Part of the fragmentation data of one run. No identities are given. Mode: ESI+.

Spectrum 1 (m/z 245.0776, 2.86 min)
strong (>30%): 245.0752
medium (5-30%): 233.0765 229.1474 225.1205 209.1631 209.1207 205.1224 187.1107 169.1273 163.1059 159.0305 149.0934 147.1153 129.0882

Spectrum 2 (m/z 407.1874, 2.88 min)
strong (>30%): 407.1874
medium (5-30%): 350.1915 349.1814 211.0934
weak (<5%): 391.1915 377.1129 329.2238 322.1700 321.1217 288.0704 249.1097 239.0490 177.1177 168.0760

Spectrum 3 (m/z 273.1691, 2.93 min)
strong (>30%): 273.1669 256.1716 255.1629 237.1479 219.1377 201.1267 191.1438 188.0912 173.1309 159.1158 129.0589 114.0662 109.0831 95.0858

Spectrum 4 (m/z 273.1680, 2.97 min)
strong (>30%): 273.1664 255.1598 237.1485 219.1345 201.1259 193.1233 181.0579 173.1330 167.0681 159.1138 99.0795
medium (5-30%): 197.0457 175.1135 151.1015

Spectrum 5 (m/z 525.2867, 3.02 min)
strong (>30%): 525.2889
medium (5-30%): 307.1149 297.1675 295.1527 283.1517 281.1414 268.1527 267.1572 265.1385 245.0735 181.0495
weak (<5%): 458.7197 399.1069 347.1111

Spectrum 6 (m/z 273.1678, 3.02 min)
strong (>30%): 273.1670 255.1977 239.1084 237.1503 219.1369 199.0799 187.0618 185.0821 173.1327 169.0828 159.1158 157.1009 125.0935 88.0784

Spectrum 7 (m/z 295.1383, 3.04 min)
strong (>30%): 253.0842 249.0768 237.0903 236.0870 231.1201 229.0513 219.0795 214.1434 211.0722 208.0844 207.0826 178.0759 157.0736 119.0889

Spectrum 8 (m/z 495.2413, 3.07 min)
strong (>30%): 495.2415 267.1551
medium (5-30%): 493.2692 437.2294 315.1541 307.1134 265.1421 254.0951 251.1272 239.0832 237.0846 211.1804 181.0485 151.0402

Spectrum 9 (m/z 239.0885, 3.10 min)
strong (>30%): 239.0889
medium (5-30%): 229.0961 221.1560 220.1407 220.0999 192.0583 190.0893 188.0800 179.1064 178.0846 175.1150 175.0677 163.0773 105.0694

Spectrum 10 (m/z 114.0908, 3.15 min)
strong (>30%): 114.0905
medium (5-30%): 79.0545

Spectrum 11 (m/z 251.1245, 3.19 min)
strong (>30%): 251.1232 99.0427
medium (5-30%): 235.1285 235.0809 233.0835 225.1502 207.0659 205.0482 173.1030 151.0672 149.0919 137.1327 127.0833 117.0900

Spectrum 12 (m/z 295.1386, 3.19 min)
strong (>30%): 279.1556 277.1214 275.1134 259.1148 253.0867 237.0890
medium (5-30%): 279.1910 275.0870 251.1388 238.0936 221.1409 215.1508 151.0403 121.0997

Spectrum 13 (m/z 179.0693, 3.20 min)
strong (>30%): 179.0690 147.0405
medium (5-30%): 163.1357 161.0556 153.0530 151.1087 135.0441 133.0989 123.0789 121.0406 119.0453 118.0388 107.0719 99.0407

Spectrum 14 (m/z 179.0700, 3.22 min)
strong (>30%): 179.0723 148.0501
medium (5-30%): 177.0331 167.0622 161.0881 150.0428 147.0424 137.0943 134.0733 119.0867 119.0486 105.0695 97.0663 91.0531

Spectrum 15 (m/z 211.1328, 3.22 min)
strong (>30%): 193.1526 193.1218 167.0570 164.0692 157.0997 153.0900 152.1150 151.1016 147.1123 133.1013 125.9899 124.1224 96.0894 95.0864

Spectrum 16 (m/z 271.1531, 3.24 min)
strong (>30%): 255.1534 254.1741 254.1498 253.1420 235.1334 217.1184 193.1209 181.0571 163.0649 155.1089 155.0742 147.1141 129.0544 99.0792

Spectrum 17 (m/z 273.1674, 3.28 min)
strong (>30%): 273.1646
medium (5-30%): 270.0946 256.1926 255.1573 251.1107 237.1471 232.1183 221.1533 173.1449 145.1062 131.0722 128.1412 124.0824 101.0612

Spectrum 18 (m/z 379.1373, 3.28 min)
strong (>30%): 207.0660 183.0967 181.0486 161.0584 133.0851
medium (5-30%): 333.1366 301.1062 265.1154 205.1335 195.1268 189.1148 189.0902 167.0707 165.0969

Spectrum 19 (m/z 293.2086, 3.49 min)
strong (>30%): 293.2091 291.2578 277.1209 275.1998 257.1771 251.1617 239.1633 219.0911 201.1272 179.1023 161.1309 145.0986 135.1134
medium (5-30%): 89.0591

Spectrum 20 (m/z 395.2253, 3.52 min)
strong (>30%): 393.2217 393.1871 377.2549 319.1224 232.1234 210.1134 205.1288 195.1191 188.1021 166.0888 162.0641 133.0897 109.0995 89.0593

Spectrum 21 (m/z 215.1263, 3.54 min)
strong (>30%): 215.1265
medium (5-30%): 209.0099 202.1006 199.0737 198.1418 197.0957 195.1106 191.0745 184.0905 140.0733 126.0968 125.0927 114.0574 93.0673

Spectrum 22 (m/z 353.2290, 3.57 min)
strong (>30%): 353.2281
medium (5-30%): 351.2139 351.1718 337.1994 337.1504 335.2185 295.1555 217.1266 161.0631 121.0997 95.0494
weak (<5%): 283.2283 221.1527 195.1024

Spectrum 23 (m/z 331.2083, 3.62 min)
strong (>30%): 331.2077
medium (5-30%): 329.2281 329.1948 313.1294 311.1283 287.1268 275.1980 229.0826 155.1054 152.0758 149.0639 137.0607 107.0857 95.0864

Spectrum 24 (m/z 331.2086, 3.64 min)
strong (>30%): 331.2081
medium (5-30%): 329.2278 329.1941 313.1459 287.1262 285.1092 267.0991 207.1089 195.0667 184.1015 151.0966 151.0754 119.0812 99.0823

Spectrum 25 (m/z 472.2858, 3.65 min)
strong (>30%): 221.1345 177.1090 133.0858 89.0596
medium (5-30%): 470.2920 450.2686 301.1432 279.1322 265.1662 168.1051 155.1015 146.0929 124.0825 102.0671

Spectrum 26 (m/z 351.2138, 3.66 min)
strong (>30%): 351.2126
medium (5-30%): 343.6529 335.2772 333.1990 321.1397 320.1109 306.2113 259.0968 239.0943 207.0261 190.1137 160.0753 155.1039 96.0251

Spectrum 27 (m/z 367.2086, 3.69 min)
strong (>30%): 367.2077 365.1931
medium (5-30%): 350.2111 335.1813 309.1665 259.0681 252.1250 251.1230 208.1089 205.1321 196.1010 183.1495 183.1024 105.0563

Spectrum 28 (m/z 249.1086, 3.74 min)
strong (>30%): 249.1067 233.1158 189.1266 177.0912 145.1014 125.0943
medium (5-30%): 241.1088 208.0369 191.0307 170.0146 163.0723 161.1232 135.0810 109.0684

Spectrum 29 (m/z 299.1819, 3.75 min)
strong (>30%): 299.1820 297.1652
medium (5-30%): 280.1394 279.1333 265.1413 245.1539 225.0995 212.0788 197.1155 196.0868 183.1344 183.1021 178.1325 111.0778

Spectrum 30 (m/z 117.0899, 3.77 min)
strong (>30%): 117.0901
medium (5-30%): 99.0441 97.0643 90.0655 89.0587 88.0523 87.0428
weak (<5%): 75.0430

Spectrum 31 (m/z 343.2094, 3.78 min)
strong (>30%): 343.2073
medium (5-30%): 325.1555 309.2046 299.1307 289.1793 281.1214 279.0973 266.1882 261.1458 237.0902 197.1129 165.0898 133.0864 130.1216

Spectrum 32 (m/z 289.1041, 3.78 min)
strong (>30%): 289.1050 202.1097
medium (5-30%): 273.0156 272.1621 271.1789 261.0140 257.1197 255.1554 247.2227 227.1386 223.8249 171.9724 165.0908 107.0823

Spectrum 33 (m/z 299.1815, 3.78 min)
strong (>30%): 299.1826 283.1865 282.1217 281.1707 280.1472 257.2458 229.0753 155.1064 127.0751 107.0467
medium (5-30%): 297.1673 250.0807 150.0355 124.9988

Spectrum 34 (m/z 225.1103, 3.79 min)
strong (>30%): 225.1087 210.1617 209.1548 209.1208 207.1378 207.0519 206.0500 205.1368 160.0753 151.1095 143.1017 127.0744 111.0814 99.0428

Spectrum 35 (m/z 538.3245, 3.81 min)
strong (>30%): 297.1671 283.1534 251.1331 243.1476 225.1080 221.1368 209.1484 199.1417 177.1094 155.1014 133.0851 119.0889 117.0917 102.0640

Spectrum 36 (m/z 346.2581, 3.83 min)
strong (>30%): 346.2591
medium (5-30%): 344.1704 329.2312 311.2242 311.1818 309.2058 291.1967 275.2039 175.1122 167.0724 163.0815 160.1318 124.0809 89.0570

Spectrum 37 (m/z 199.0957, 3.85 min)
strong (>30%): 199.0963 184.0726
medium (5-30%): 196.1064 185.0764 184.1016 175.0842 170.0537 169.0503 168.0758 163.1105 153.0580 140.0488 125.0614 81.0664

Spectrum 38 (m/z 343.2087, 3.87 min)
strong (>30%): 343.2058 341.1014 327.1880 325.2023 323.0910 309.2032 281.1151 226.0553 160.0527 155.1039 115.0386 99.0801
medium (5-30%): 204.0931 107.0842

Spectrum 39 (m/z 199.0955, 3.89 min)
strong (>30%): 199.0952 184.0713 169.0482 168.0776
medium (5-30%): 196.0619 185.0763 183.0661 181.1624 175.0732 169.0788 166.0743 153.0539 139.0759 125.0617

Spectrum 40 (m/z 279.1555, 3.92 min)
strong (>30%): 279.1537 149.0230
medium (5-30%): 263.2170 212.0797 211.0713 205.1054 191.0803 175.1126 150.0257 149.0945 139.1105 123.1276 123.0420 121.0309

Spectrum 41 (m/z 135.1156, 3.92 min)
strong (>30%): 135.1158 91.0524
medium (5-30%): 117.0668 108.0845 105.0736

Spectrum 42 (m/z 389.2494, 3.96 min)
strong (>30%): 389.2507
medium (5-30%): 387.2356 371.1429 370.2510 369.1361 237.0919 171.1002 167.0706
weak (<5%): 359.1457 337.1038 299.1328 298.1350 217.0823 131.0464

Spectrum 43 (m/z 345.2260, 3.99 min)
strong (>30%): 345.2230 343.2065 327.2168 309.2042 299.1255 291.1968 216.1292 213.1089 133.0922 127.1142 127.0746 120.0956 119.0824 89.0570

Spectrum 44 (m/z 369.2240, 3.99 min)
strong (>30%): 369.2242 117.0899
medium (5-30%): 367.2675 367.2076 367.1363 351.2156 293.1004 238.1148 176.1323 175.1340 133.0876 123.1144 105.0547 99.0796

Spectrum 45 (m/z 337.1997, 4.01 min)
strong (>30%): 337.1982 335.2219 335.1780 335.1252
medium (5-30%): 335.2796 265.1049 261.1427 246.0645 203.1088 200.0771 169.1192 169.0882 145.0658 127.1107

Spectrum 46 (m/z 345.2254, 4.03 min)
strong (>30%): 345.2206 343.2042 327.2138 327.0921 311.2220 309.2052 293.2118 248.1549 237.0913 179.1031 169.1062 155.1040 125.0922 107.0510

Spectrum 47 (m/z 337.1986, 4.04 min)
strong (>30%): 337.1981 155.0693
medium (5-30%): 335.2198 335.1866 303.1930 259.1738 202.0969 198.0491 160.0402 152.0636 151.0772 147.1203 127.1092 119.0817

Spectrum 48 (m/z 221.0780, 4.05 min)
strong (>30%): 221.0776
medium (5-30%): 218.0948 209.1024 207.0520 203.0990 188.0721 161.1266 161.0982 133.1060 105.0655 100.9914 99.0429 87.0441 85.0286

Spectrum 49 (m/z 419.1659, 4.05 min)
strong (>30%): 221.0782 205.0836 173.0593 167.0717
medium (5-30%): 419.1623 307.1306 293.0864 235.0984 223.0909 222.0799 221.1150 182.0898 166.0846 124.0550

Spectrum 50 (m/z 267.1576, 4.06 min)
strong (>30%): 267.1557 249.1508
medium (5-30%): 251.0890 213.1350 207.1893 207.1178 193.1361 172.1237 170.1048 135.1136 129.0916 129.0567 125.0566 99.0468

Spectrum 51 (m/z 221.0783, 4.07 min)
strong (>30%): 221.0776
medium (5-30%): 211.1196 209.0879 205.0598 203.1058 202.1040 184.0396 179.1104 161.0401 149.1309 136.1183 134.1032 113.0534 97.0643

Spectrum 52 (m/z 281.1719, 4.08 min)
strong (>30%): 281.1702
medium (5-30%): 264.1583 263.1648 221.0781 219.1765 207.1040 175.1100 171.0637 167.1084 163.1054 149.1309 149.0248 99.0791 95.0495

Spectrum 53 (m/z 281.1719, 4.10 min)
strong (>30%): 281.1754 149.0225
medium (5-30%): 270.1374 258.1761 225.1028 222.0824 213.0915 193.1582 159.0633 155.0816 129.0589 125.0959 121.1021 107.0803

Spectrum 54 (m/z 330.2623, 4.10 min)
strong (>30%): 330.2623 295.2290 130.1207
medium (5-30%): 311.2219 299.0833 293.2076 283.1308 237.0484 209.1154 201.0767 121.1021 99.0805 97.0663 95.0858

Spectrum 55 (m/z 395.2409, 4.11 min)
strong (>30%): 395.2396 393.2245 333.2447 285.1123
medium (5-30%): 393.2612 375.2600 371.6932 353.6835 235.0294 221.0867 205.1682 191.1107 173.0614 143.1064

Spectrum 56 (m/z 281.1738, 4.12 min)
strong (>30%): 281.1710 274.1223 263.1591 224.0817 207.0892 206.0891 163.1157 150.0247 149.1359 149.0191 147.0769 142.1188 95.0496 93.0675

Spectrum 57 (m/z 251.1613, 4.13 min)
strong (>30%): 251.1608
medium (5-30%): 235.1721 180.0590 174.1092 167.1008 163.1183 149.1286 135.0790 133.0647 128.0469 119.0911 99.0805 97.0996 97.0624

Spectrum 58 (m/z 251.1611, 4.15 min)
strong (>30%): 251.1599
medium (5-30%): 247.1883 235.1381 234.1585 217.1621 192.1069 179.1051 174.0724 169.0441 166.9877 149.0994 147.0768 147.0262 127.0713

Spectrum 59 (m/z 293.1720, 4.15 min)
strong (>30%): 293.1704 275.1969 107.0824 88.0729
medium (5-30%): 263.1383 257.1899 246.2203 223.8219 211.1514 154.1324 153.0507 135.0835 83.0475 77.0382

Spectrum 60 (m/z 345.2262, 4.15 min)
strong (>30%): 345.2214 311.2207 293.2128 291.1943 166.0593 153.0876 141.0896 125.0956 125.0588 99.0448
medium (5-30%): 323.1738 309.2102 273.1804 184.0970

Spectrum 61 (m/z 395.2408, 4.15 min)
strong (>30%): 395.2383 393.2227 333.2375 125.0954
medium (5-30%): 377.2253 307.1328 305.1685 225.1057 223.1532 197.0961 195.0958 162.0636 122.0336 113.0619

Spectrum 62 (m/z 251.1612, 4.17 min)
strong (>30%): 251.1608
medium (5-30%): 233.0676 217.1611 194.1016 176.1112 175.0785 171.1340 163.1080 159.1184 157.1085 150.1257 141.0991 121.1064 83.0801

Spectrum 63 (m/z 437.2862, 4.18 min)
strong (>30%): 437.2864 435.2347
medium (5-30%): 435.2679 435.2047 377.2261 360.2267 315.1576 277.1373 251.1636 209.0775 156.1108 136.0882 127.0701 124.0803

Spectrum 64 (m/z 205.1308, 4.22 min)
strong (>30%): 205.1294
medium (5-30%): 202.0534 197.0962 192.1124 187.1789 187.1070 184.0936 178.1220 177.0650 151.0625 120.0847 101.0553 94.0636 87.0467

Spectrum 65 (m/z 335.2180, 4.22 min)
strong (>30%): 335.2169
medium (5-30%): 281.2128 240.9579 219.0942 217.0743 214.1376 195.1139 176.0848 167.0661 132.0689 129.0883 111.1212 107.0886 107.0680

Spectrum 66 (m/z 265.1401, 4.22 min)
strong (>30%): 265.1375
medium (5-30%): 260.0771 248.1396 247.2259 237.1402 231.1382 229.1597 221.1265 201.0626 191.1096 139.0363 128.0783 123.1146 111.0835

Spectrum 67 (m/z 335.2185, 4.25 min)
strong (>30%): 335.2190
medium (5-30%): 333.1978 318.2215 297.7130 277.1456 230.1298 201.1612 195.1232 177.0967 170.1160 156.1133 151.0990 145.0705 129.0951

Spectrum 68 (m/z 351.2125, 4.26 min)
strong (>30%): 351.2148
medium (5-30%): 349.2777 349.1974 349.1605 309.1109 303.2025 276.1435 247.0414 195.1229 189.1287 167.1071 140.0454 101.0583 89.0598

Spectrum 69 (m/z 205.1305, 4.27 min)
strong (>30%): 205.1333 87.0453
medium (5-30%): 201.0935 198.0686 193.0441 169.1035 163.1384 163.0953 158.9930 150.0793 147.0816 135.0558 108.0163 83.0837

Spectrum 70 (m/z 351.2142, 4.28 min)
strong (>30%): 351.2135 349.1947
medium (5-30%): 344.7041 335.2163 333.2968 287.1973 253.2167 244.1594 169.0984 161.0578 151.0918 139.0754 123.1122 109.1026

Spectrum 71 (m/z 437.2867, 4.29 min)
strong (>30%): 437.2881
medium (5-30%): 435.2729 435.2406 428.7922 419.2714 379.2072 378.1989 377.2291 344.2318 303.1505 254.1021 249.1458 239.0882 95.0855

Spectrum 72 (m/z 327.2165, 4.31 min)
strong (>30%): 293.2084 291.1935 285.2794 273.1824 265.2129 247.1665 221.1501 209.1128 187.1435 149.0921 135.1175 110.0717 95.0811 93.0694

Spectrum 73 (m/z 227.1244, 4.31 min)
strong (>30%): 227.1245
medium (5-30%): 218.1301 195.0722 193.1223 184.9795 169.1191 167.1419 157.0636 149.1407 140.0737 127.1108 114.0938 99.0812 97.0683

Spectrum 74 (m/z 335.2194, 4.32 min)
strong (>30%): 335.2194 333.1931 301.2153 167.0721
medium (5-30%): 291.1054 235.1269 188.1048 183.0969 177.1141 157.0985 153.0876 135.1113 111.0877 83.0837

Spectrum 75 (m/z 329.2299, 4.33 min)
strong (>30%): 329.2316
medium (5-30%): 309.2086 294.2145 293.2037 292.1907 277.2166 273.1796 259.2028 209.1154 149.0965 137.0571 125.0950 109.1002 95.0849

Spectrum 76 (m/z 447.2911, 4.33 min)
strong (>30%): 447.2924
medium (5-30%): 431.2909 429.2390 371.1760 370.0928 287.1234 281.1682 251.1583 161.0957 155.1015
weak (<5%): 445.2577 382.1919 359.7289 255.0963

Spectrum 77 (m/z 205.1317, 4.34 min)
strong (>30%): 205.1339 193.1527 193.0477 183.0674 181.0983 178.1190 170.0460 163.1030 146.0900 144.0880 87.0449
medium (5-30%): 194.1653 194.0601 169.1166

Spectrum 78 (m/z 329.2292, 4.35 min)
strong (>30%): 329.2309
medium (5-30%): 327.2028 313.2293 311.2214 311.1874 309.2039 295.2233 294.2081 291.1955 275.2043 224.1581 139.1082 109.0628 107.0872

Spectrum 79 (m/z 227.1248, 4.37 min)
strong (>30%): 227.1267 221.0406 218.0712 213.0942 209.1548 167.1084 163.1413 149.1318 147.0502 127.0758 127.0207 125.0966 123.0812 109.1004

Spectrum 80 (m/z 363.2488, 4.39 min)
strong (>30%): 363.2511 167.0722
medium (5-30%): 361.1605 312.0693 308.1936 241.0840 239.1401 227.1862 218.0868 189.0190 177.0941 149.1307 146.0657 113.0934

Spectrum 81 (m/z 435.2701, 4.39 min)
strong (>30%): 435.2688
medium (5-30%): 433.2552 419.2714 417.2503 416.2934 401.2180 377.1587 369.2205 335.1839 319.1482 245.1324 227.1215 223.1291 101.0551

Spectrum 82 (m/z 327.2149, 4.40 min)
strong (>30%): 327.2133
medium (5-30%): 310.2050 309.2058 309.1684 309.1371 293.2058 291.1914 289.1697 285.2813 273.1897 221.1537 149.0946 139.0769 97.0653

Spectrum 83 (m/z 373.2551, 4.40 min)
strong (>30%): 373.2549
medium (5-30%): 371.2318 371.1881 357.2631 355.2218 272.1572 221.1577 212.1695 193.1444 189.0713 167.0710 161.1335 135.0789 111.1212

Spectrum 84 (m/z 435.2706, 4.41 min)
strong (>30%): 435.2719
medium (5-30%): 433.2527 433.2195 377.2299 375.2085 349.6718 277.1422 251.1279 241.0937 217.1240 171.0351 151.1114 136.0557 89.0589

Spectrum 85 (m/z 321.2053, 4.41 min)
strong (>30%): 319.1847 304.1930 303.2420 301.2152 285.1858 281.1108 202.0956 181.0661 147.0662 117.0711 116.0708 97.0271 95.0535 81.0736

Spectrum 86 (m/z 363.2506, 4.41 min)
strong (>30%): 361.2578 361.2335 361.1942 351.2200 346.2462 283.1819 222.0765 195.1195 167.0692 160.0904 139.0801 102.0530 99.1161 93.0713

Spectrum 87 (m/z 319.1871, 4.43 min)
strong (>30%): 319.1880
medium (5-30%): 317.2211 281.1914 249.0956 230.1056 215.1045 209.1484 207.0948 186.1114 143.0898 135.0822 131.0473 127.1104 127.0790

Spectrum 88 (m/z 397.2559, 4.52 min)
strong (>30%): 397.2560
medium (5-30%): 395.2647 395.2376 377.2832 352.1075 299.1626 274.2275 256.8266 239.1652 205.1337 201.1923 162.0636 133.0887 89.0589

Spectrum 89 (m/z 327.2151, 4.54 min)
strong (>30%): 327.2120 325.1990 309.2025 293.2046 292.1942 291.1964 227.1822 175.0143 171.1027 163.1088
medium (5-30%): 273.1782 212.1637 169.1010 151.0754

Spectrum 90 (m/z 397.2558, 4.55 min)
strong (>30%): 397.2534
medium (5-30%): 395.2712 395.2353 395.1530 381.2316 374.7118 318.1753 299.1603 277.1389 270.0687 239.1638 239.1451 155.1039 94.0655

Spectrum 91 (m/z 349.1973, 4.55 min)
strong (>30%): 349.1983
medium (5-30%): 327.1639 315.1950 304.1760 293.1680 264.1971 219.0883 201.1161 195.1012 189.1148 155.1411 155.1032 127.0745 97.0643

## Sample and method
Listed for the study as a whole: Homo sapiens, environmental samples
Mass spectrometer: maXis
Preparation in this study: Swab samples extracted and analysed by LC-MS/MS on a maXis QTOF instrument; samples run in 96-well plates.
Material: house wall surface
Dataset: Amazon skin and environmental samples
